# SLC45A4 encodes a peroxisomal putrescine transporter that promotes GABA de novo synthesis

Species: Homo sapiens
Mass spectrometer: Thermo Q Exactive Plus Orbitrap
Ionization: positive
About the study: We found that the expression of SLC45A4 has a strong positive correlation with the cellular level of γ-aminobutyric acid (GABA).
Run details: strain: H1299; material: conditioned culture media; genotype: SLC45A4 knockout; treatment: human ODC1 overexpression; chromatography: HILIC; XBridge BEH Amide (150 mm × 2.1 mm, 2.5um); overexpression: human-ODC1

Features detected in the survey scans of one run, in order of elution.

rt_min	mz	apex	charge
2.63	586.964	1.4e5	-
2.63	533.887	1.2e5	-
2.63	593.906	1.1e5	-
2.63	657.945	1.1e5	-
2.63	608.938	4.5e4	-
2.64	478.861	1.9e5	-
2.64	159.970	1.2e5	-
2.64	685.849	8.4e4	-
2.64	828.677	6.8e4	-
2.64	799.766	5.7e4	-
2.64	523.863	4.6e4	-
2.64	495.869	1.2e5	-
2.65	617.887	1.1e5	-
2.65	611.935	8.1e4	-
2.65	564.890	6.0e4	-
2.65	583.896	5.8e4	-
2.65	512.896	1.3e5	-
2.65	556.886	1.0e5	-
2.65	594.907	4.7e4	-
2.69	162.907	1.4e5	-
2.72	133.983	9.0e4	-
2.75	243.083	5.5e4	-
2.75	400.254	5.5e4	-
2.75	238.165	5.1e4	-
2.75	176.997	2.1e5	-
2.75	523.863	4.5e4	-
2.76	567.942	1.7e5	-
2.76	512.896	1.5e5	-
2.76	495.869	1.3e5	-
2.76	586.964	1.2e5	-
2.76	600.922	6.8e4	-
2.76	583.896	6.2e4	-
2.76	564.890	6.1e4	-
2.76	611.935	5.8e4	-
2.76	799.766	5.7e4	-
2.76	616.918	5.7e4	-
2.76	612.941	2.8e5	1
2.76	668.822	1.5e5	1
2.76	577.872	1.4e5	-
2.76	556.886	1.0e5	-
